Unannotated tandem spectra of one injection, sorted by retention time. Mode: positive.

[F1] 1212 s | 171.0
major [> 30 %] at m/z 54.4, 75.9, 79.2, 88.1, 97.9, 98.5, 104.7, 107.0, 107.0, 108.5, 111.0, 116.5, 118.0, 125.0, 128.0, 129.0, 130.0, 130.0, 134.0, 134.9, 135.9, 143.0, 148.0, 148.0, 153.0, 155.0, 164.0, 171.0, 171.1.
moderate [10–30 %] at m/z 111.0, 116.9, 140.5, 143.4, 150.6, 153.0, 165.4.

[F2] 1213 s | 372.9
major [> 30 %] at m/z 214.9, 230.9, 272.9, 275.9, 280.6, 285.1, 299.9, 308.4, 311.9, 316.2, 317.2, 317.6, 319.9, 322.9, 328.9, 330.9, 336.9, 337.9, 338.9, 339.1, 339.1, 339.9, 342.0, 343.8, 345.9, 350.9, 354.8, 354.9, 354.9, 360.9, 370.4, 372.9.
moderate [10–30 %] at m/z 116.6, 202.6, 338.4, 353.1.

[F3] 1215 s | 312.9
major [> 30 %] at m/z 85.7, 166.4, 167.4, 193.9, 194.9, 211.1, 212.9, 221.9, 243.0, 258.9, 263.9, 269.9, 270.9, 276.9, 277.1, 278.9, 284.1, 293.4, 294.6, 294.9, 295.9, 296.9, 299.9, 300.9, 312.9, 313.0.
moderate [10–30 %] at m/z 122.9, 169.1, 192.7, 233.7, 244.4, 258.0, 273.9, 278.9, 289.9, 290.9.

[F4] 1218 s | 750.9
major [> 30 %] at m/z 367.7, 431.2, 514.8, 517.8, 566.7, 750.9.
moderate [10–30 %] at m/z 179.0, 459.9, 466.3, 487.5, 547.3, 573.3, 640.7, 645.3, 677.2, 680.7, 693.2, 697.7, 701.3, 708.7.
minor [≤ 10 %] at m/z 122.9, 680.4, 692.8, 722.4, 750.7.

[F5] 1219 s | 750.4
major [> 30 %] at m/z 212.2, 213.1, 408.2, 430.8, 480.3, 481.2, 497.3, 518.1, 552.1, 552.3, 552.5, 558.2, 573.3, 606.0, 617.3, 626.7, 636.7, 640.2, 645.3, 682.7, 688.8, 688.9, 703.7, 713.3, 715.4, 719.2, 723.3, 741.1, 748.3, 750.3, 750.4, 750.5, 750.8.
moderate [10–30 %] at m/z 676.7, 750.3.
minor [≤ 10 %] at m/z 165.3.

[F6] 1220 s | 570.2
major [> 30 %] at m/z 148.1, 185.2, 200.0, 311.7, 379.8, 388.4, 417.9, 454.8, 475.9, 512.3, 570.2.
moderate [10–30 %] at m/z 159.1, 189.1, 235.7, 282.2, 412.8, 413.3, 446.2, 454.5, 455.4, 458.5, 460.1, 464.3, 487.3, 488.8, 488.8, 506.9, 510.8, 514.3, 532.3, 532.3, 536.4, 550.2, 552.8, 554.7, 570.3.

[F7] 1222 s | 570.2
major [> 30 %] at m/z 132.1, 143.1, 149.1, 225.2, 231.2, 388.2, 450.3, 458.8, 461.5, 465.1, 475.8, 485.1, 486.6, 494.3, 511.8, 523.8, 524.8, 532.3, 534.3, 552.2, 552.3, 552.3, 553.8, 567.8, 568.2, 568.3, 570.2.
moderate [10–30 %] at m/z 439.8, 450.4, 514.5, 532.8, 537.2, 538.5, 541.9, 560.8, 568.6.

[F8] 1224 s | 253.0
major [> 30 %] at m/z 198.9, 216.9, 234.9.
moderate [10–30 %] at m/z 50.2, 57.8, 58.7, 59.5, 100.1, 101.8, 129.8, 136.9, 140.9, 147.6, 151.5, 164.0, 167.9, 168.0, 175.0, 178.9, 179.7, 183.2, 183.9, 186.7, 201.0, 203.0, 205.0, 211.1, 213.5, 217.9, 218.9, 219.4, 228.5, 232.0, 237.0, 239.9, 253.0.

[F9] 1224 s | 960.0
major [> 30 %] at m/z 960.0.
moderate [10–30 %] at m/z 175.0, 469.2, 498.2, 726.3, 727.4, 757.7, 761.8, 770.5, 774.3, 797.7, 798.7, 826.3, 835.5, 844.2, 850.8, 859.8, 860.8, 863.0, 879.6, 892.0, 914.6, 960.1.
minor [≤ 10 %] at m/z 47.1, 93.1, 370.2, 741.7, 880.7, 911.6, 917.3, 947.5, 958.0.

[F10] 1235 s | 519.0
major [> 30 %] at m/z 123.1, 163.1, 187.1, 235.9, 282.1, 288.2, 339.5, 443.1, 454.8, 455.0, 463.1, 463.2, 468.0, 471.3, 471.8, 481.0, 486.3, 489.5, 495.5, 498.5, 498.6, 499.0, 505.1, 507.5, 507.8, 510.0, 519.0.
moderate [10–30 %] at m/z 343.8, 411.1, 461.8, 463.3, 510.5, 510.8, 516.3, 517.2, 519.2.

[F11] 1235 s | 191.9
major [> 30 %] at m/z 70.8, 76.5, 114.0, 124.0, 125.0, 126.9, 134.9, 136.9, 149.0, 159.2, 167.0, 169.9, 174.1, 175.0, 180.9, 183.4.
moderate [10–30 %] at m/z 78.4, 123.1, 125.2, 136.3, 146.0, 147.0, 147.5, 152.9, 164.3, 177.0.
minor [≤ 10 %] at m/z 128.3.

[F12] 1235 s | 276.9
major [> 30 %] at m/z 60.7, 65.2, 116.6, 134.9, 146.9, 177.2, 180.9, 198.9, 199.0, 199.9, 200.9, 212.0, 212.9, 216.9, 218.9, 234.9, 236.9, 237.0, 241.4, 243.9, 248.4, 251.9, 252.9, 253.0, 255.4, 258.0, 266.4.
moderate [10–30 %] at m/z 101.7, 125.0, 153.0, 218.0, 240.4, 244.4, 253.6, 254.0, 265.1.

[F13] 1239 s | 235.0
major [> 30 %] at m/z 116.1, 137.9, 153.0, 162.8, 164.5, 170.9, 171.4, 176.9, 180.9, 182.6, 187.9, 191.9, 192.9, 193.4, 195.0, 198.9, 200.9, 207.0, 210.0, 212.9, 213.0, 216.9, 218.0, 218.9, 220.5, 222.0, 225.0, 230.9, 232.9, 234.9, 235.0.
moderate [10–30 %] at m/z 153.6, 168.6, 169.0, 185.0, 217.9.

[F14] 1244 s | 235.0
major [> 30 %] at m/z 61.8, 101.9, 132.9, 139.9, 147.0, 153.4, 167.6, 171.0, 175.0, 191.9, 194.0, 196.9, 198.9, 200.9, 200.9, 208.0, 209.9, 210.0, 213.4, 216.9, 217.9, 219.0, 219.9, 223.1, 233.0, 234.9.
moderate [10–30 %] at m/z 96.4, 133.0, 134.0, 134.9, 167.9, 186.9, 204.3, 213.9, 215.0, 233.1.

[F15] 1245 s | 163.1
major [> 30 %] at m/z 100.0, 107.0, 116.0, 125.0, 128.1, 130.6, 130.9, 134.0, 139.6, 140.1, 143.0, 148.6.
moderate [10–30 %] at m/z 89.8, 92.5, 97.0, 102.3, 104.0, 110.0, 114.9, 119.0, 121.5, 122.5, 128.1, 131.1, 131.5, 133.0, 134.0, 134.5, 136.0, 137.1, 139.4, 142.8, 147.0, 151.0, 153.0, 156.5.

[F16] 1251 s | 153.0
major [> 30 %] at m/z 116.9, 123.0, 128.1, 129.0, 131.0, 134.9, 137.1, 153.0.
moderate [10–30 %] at m/z 47.6, 128.0, 139.8, 149.8.
minor [≤ 10 %] at m/z 90.9, 140.1.

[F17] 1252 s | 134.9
major [> 30 %] at m/z 58.2, 102.5, 107.0, 111.5, 116.9, 125.0, 125.1, 125.9, 126.0, 134.9, 135.1.
moderate [10–30 %] at m/z 116.5, 133.4.

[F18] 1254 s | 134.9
major [> 30 %] at m/z 79.2, 89.7, 105.1, 107.0, 116.9, 117.0, 118.0, 125.0, 134.9.
moderate [10–30 %] at m/z 46.9, 90.0, 98.0, 116.7.
minor [≤ 10 %] at m/z 95.0, 133.4.

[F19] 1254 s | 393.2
major [> 30 %] at m/z 93.6, 147.1, 149.0, 167.0, 201.1, 270.1, 279.4, 314.6, 332.9, 338.6, 341.6, 359.9, 361.0, 368.8, 373.7, 375.2, 393.2.
moderate [10–30 %] at m/z 66.4, 171.0, 220.2, 224.5, 261.2, 267.6, 270.9, 289.4, 291.6, 310.9, 329.9, 342.5, 342.9, 351.9, 360.2, 363.4, 364.8, 367.9, 379.5.

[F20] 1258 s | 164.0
major [> 30 %] at m/z 99.0, 100.1, 107.0, 116.0, 116.4, 116.9, 117.0, 117.9, 120.9, 121.0, 121.5, 124.8, 125.0, 126.0, 130.0, 130.6, 131.1, 134.0, 134.5, 137.1, 139.6, 139.6, 140.0, 140.1, 143.5, 148.0, 148.6, 149.1, 152.0, 157.0.
moderate [10–30 %] at m/z 97.6, 118.9, 143.0, 146.1, 149.6, 162.1.

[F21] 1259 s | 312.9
major [> 30 %] at m/z 267.9, 276.9, 294.9, 299.9, 307.4.
moderate [10–30 %] at m/z 107.6, 119.0, 136.6, 148.1, 157.4, 174.9, 199.0, 204.1, 227.1, 228.9, 238.9, 243.9, 253.6, 253.9, 256.1, 258.9, 261.0, 263.4, 263.9, 266.9, 269.9, 287.1, 288.9, 292.7, 295.9, 297.9, 300.4, 301.4, 308.9, 310.2, 313.0.

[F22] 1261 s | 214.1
major [> 30 %] at m/z 125.0, 134.0.
moderate [10–30 %] at m/z 45.5, 116.0, 126.0, 126.0, 129.0, 134.5, 135.0, 143.0, 155.9, 157.0, 160.0, 164.0, 164.9, 165.0, 165.0, 165.1, 165.5, 171.0, 173.0, 174.1, 175.0, 175.5, 179.0, 180.0, 182.9, 183.0, 184.2, 187.0, 194.9, 196.5, 200.9, 204.0, 205.1, 210.5.

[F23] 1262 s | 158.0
major [> 30 %] at m/z 98.0, 116.0, 117.0, 134.0.
moderate [10–30 %] at m/z 73.2, 102.0, 107.0, 107.0, 107.5, 111.0, 116.5, 118.9, 125.0, 125.0, 133.5, 134.5, 134.9, 136.0, 138.7, 143.0, 143.5, 143.7, 144.0.
minor [≤ 10 %] at m/z 133.8, 135.4, 143.1, 143.1, 144.3, 144.5, 145.4, 158.0.

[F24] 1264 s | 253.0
major [> 30 %] at m/z 216.9, 234.9, 253.0.
moderate [10–30 %] at m/z 56.8, 80.9, 84.4, 107.1, 121.2, 127.6, 128.1, 134.9, 141.0, 147.5, 172.0, 175.0, 176.9, 179.1, 189.0, 197.9, 201.0, 212.9, 213.1, 214.5, 215.9, 218.4, 218.9, 221.9, 224.1, 224.4, 225.9, 235.9, 237.6, 242.4, 250.9, 251.1, 253.0.

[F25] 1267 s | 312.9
major [> 30 %] at m/z 62.6, 233.9, 258.9, 259.1, 272.1, 276.9, 288.9, 291.9, 292.9, 294.9, 310.5.
moderate [10–30 %] at m/z 79.2, 102.3, 128.0, 149.8, 160.9, 183.1, 192.9, 209.9, 226.4, 230.9, 239.9, 260.6, 263.9, 266.9, 268.9, 270.4, 272.4, 276.4, 276.9, 277.9, 278.9, 287.9, 300.5, 301.9, 312.9.

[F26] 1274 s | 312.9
major [> 30 %] at m/z 76.3, 159.0, 201.0, 205.0, 215.0, 238.9, 242.8, 249.9, 258.9, 260.9, 263.4, 271.7, 272.9, 276.9, 276.9, 279.9, 284.9, 290.9, 291.9, 294.2, 294.9, 295.9, 299.9, 300.4, 304.7, 312.9.
moderate [10–30 %] at m/z 69.8, 119.4, 230.9, 232.9, 251.9, 258.9, 259.9, 278.9, 280.4, 289.2.

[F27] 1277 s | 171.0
major [> 30 %] at m/z 49.9, 52.9, 101.0, 103.0, 105.0, 111.0, 116.9, 125.0, 125.0, 128.0, 128.0, 130.0, 131.9, 132.0, 134.9, 137.0, 143.0, 148.5, 149.5, 157.0, 157.5, 158.2, 161.0, 171.0.
moderate [10–30 %] at m/z 64.1, 78.5, 79.7, 102.1, 105.0, 144.1, 153.0, 154.0, 157.7, 160.1, 164.4, 171.1.

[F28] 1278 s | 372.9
major [> 30 %] at m/z 117.1, 191.1, 201.1, 201.4, 206.0, 233.1, 255.2, 270.9, 284.6, 293.8, 301.6, 301.9, 307.6, 309.0, 320.9, 326.9, 327.9, 332.0, 336.9, 336.9, 337.5, 337.9, 343.1, 343.9, 344.9, 354.9, 357.9, 369.4, 371.2, 372.9.
moderate [10–30 %] at m/z 74.6, 158.9, 179.2, 314.7, 354.9, 356.9.

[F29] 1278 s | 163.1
major [> 30 %] at m/z 97.5, 103.5, 107.0, 109.5, 113.0, 119.0, 119.5, 120.0, 121.5, 125.0, 125.5, 128.1, 129.0, 130.6, 133.0, 134.0, 134.9, 135.0, 138.8, 139.6, 140.1, 143.0, 147.0, 147.1, 148.6, 154.0, 156.9.
moderate [10–30 %] at m/z 111.0, 113.0, 116.0, 128.1, 134.5, 137.0, 139.6, 145.6, 146.1.

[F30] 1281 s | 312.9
major [> 30 %] at m/z 117.1, 196.4, 202.9, 223.9, 230.9, 237.8, 245.9, 251.9, 252.2, 253.9, 255.9, 262.9, 270.6, 276.9, 277.9, 281.9, 292.6, 293.9, 294.9, 296.9, 301.4, 307.4, 312.9, 313.0, 313.2.
moderate [10–30 %] at m/z 224.9, 227.4, 229.1, 230.9, 258.9, 261.7, 263.1, 282.4, 290.9, 291.4, 295.0.

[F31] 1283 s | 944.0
major [> 30 %] at m/z 277.2, 450.8, 462.2, 637.8, 644.7, 824.5, 838.7, 878.7, 880.3, 944.0.
moderate [10–30 %] at m/z 581.3, 657.4, 658.8, 783.2, 808.1, 812.6, 844.7, 864.7, 871.1, 882.5, 884.4, 909.2, 929.4, 943.7, 944.1.
minor [≤ 10 %] at m/z 224.1.

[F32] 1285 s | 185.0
major [> 30 %] at m/z 134.0, 134.5, 134.9, 173.0, 185.0.
moderate [10–30 %] at m/z 98.0, 105.0, 107.0, 109.0, 116.0, 117.0, 118.9, 121.0, 125.0, 126.0, 133.6, 134.0, 135.0, 140.0, 143.0, 143.0, 152.9, 155.6, 157.1, 162.0, 163.0, 163.9, 164.0, 165.0, 165.1, 166.9, 167.0, 169.1, 175.0, 176.0, 183.1.

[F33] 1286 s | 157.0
major [> 30 %] at m/z 134.0, 143.0.
moderate [10–30 %] at m/z 73.9, 89.5, 89.7, 103.1, 105.0, 107.0, 107.5, 114.0, 115.0, 116.0, 117.0, 126.0, 126.0, 127.0, 132.1, 134.5, 134.9, 135.0, 145.0, 145.5.
minor [≤ 10 %] at m/z 64.8, 89.1, 98.0, 107.0, 125.0, 129.1, 139.0.

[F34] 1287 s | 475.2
major [> 30 %] at m/z 95.0, 114.4, 124.6, 212.1, 227.1, 227.9, 241.1, 241.9, 271.1, 299.1, 300.2, 301.1, 341.9, 362.9, 372.9, 374.0, 388.9, 409.4, 417.0, 422.3, 437.8, 438.4, 438.9, 447.3, 450.8, 475.2.
moderate [10–30 %] at m/z 133.7, 240.1, 249.9, 275.1, 285.1, 300.8, 339.1, 397.1, 397.8, 398.9.

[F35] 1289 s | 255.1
major [> 30 %] at m/z 59.3, 76.2, 94.7, 176.9, 185.8, 189.9, 198.9, 203.7, 216.9, 230.9, 230.9, 232.9, 234.9, 235.9, 236.9, 239.9, 247.9, 253.0, 255.1.
moderate [10–30 %] at m/z 127.1, 127.8, 131.1, 158.9, 181.1, 193.0, 199.0, 199.4, 200.9, 215.0, 215.8, 217.9, 226.2, 233.0, 235.9, 255.0, 255.2.

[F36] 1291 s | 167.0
major [> 30 %] at m/z 79.6, 126.0, 134.0, 140.0, 150.0, 156.0, 159.5, 162.0, 165.0, 167.0.
moderate [10–30 %] at m/z 82.7, 108.5, 114.9, 124.0, 124.0, 135.0, 144.0, 155.1.
minor [≤ 10 %] at m/z 107.0, 140.3.

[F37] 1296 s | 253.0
major [> 30 %] at m/z 107.4, 152.3, 234.9, 236.9.
moderate [10–30 %] at m/z 133.0, 155.6, 173.0, 180.9, 182.6, 186.4, 196.9, 198.9, 198.9, 199.9, 200.6, 200.9, 203.9, 204.9, 212.6, 213.9, 214.6, 216.9, 217.9, 217.9, 219.0, 221.9, 223.9, 225.7, 229.9, 230.4, 231.4, 233.9, 237.9, 240.4, 251.2, 253.0.

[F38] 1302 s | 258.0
major [> 30 %] at m/z 74.1, 85.9, 131.0, 157.4, 163.9, 171.1, 175.9, 181.9, 183.6, 194.9, 196.1, 198.2, 200.9, 201.0, 204.9, 214.9, 216.1, 216.9, 225.4, 225.9, 227.4, 234.9, 235.9, 236.0, 242.1, 253.0, 255.9, 258.2.
moderate [10–30 %] at m/z 158.9, 195.1, 198.9, 202.9, 219.9, 232.9, 243.0, 255.0.

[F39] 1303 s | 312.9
major [> 30 %] at m/z 77.2, 123.1, 165.2, 187.0, 187.6, 196.0, 228.9, 234.9, 241.9, 243.9, 249.9, 258.9, 262.4, 276.9, 284.1, 288.9, 294.9, 300.9.
moderate [10–30 %] at m/z 153.8, 174.9, 192.9, 203.1, 251.9, 252.9, 260.2, 261.9, 262.9, 266.0, 270.4, 281.4, 290.4, 293.9, 296.9, 299.1, 299.9, 312.9.

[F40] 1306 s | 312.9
major [> 30 %] at m/z 108.1, 152.0, 216.0, 224.9, 227.9, 237.9, 242.0, 244.6, 260.9, 260.9, 264.1, 272.1, 282.1, 287.9, 290.9, 294.9, 299.9, 311.4, 312.9.
moderate [10–30 %] at m/z 120.6, 184.8, 205.0, 220.1, 234.9, 236.9, 236.9, 250.9, 258.9, 262.5, 266.3, 267.9, 268.4, 269.9, 272.4, 272.9, 288.9.

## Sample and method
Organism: Mus musculus
Mass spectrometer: maXis
Study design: Mass spectrometry of mouse samples from a maternal immune stimulation model of autism. Samples cover feces, intestine, cecum, brain and serum, plus plant feed and control runs.
Material: intestine
Dataset: Autism MIA mouse model 20140808
Keywords: proteomics
MassIVE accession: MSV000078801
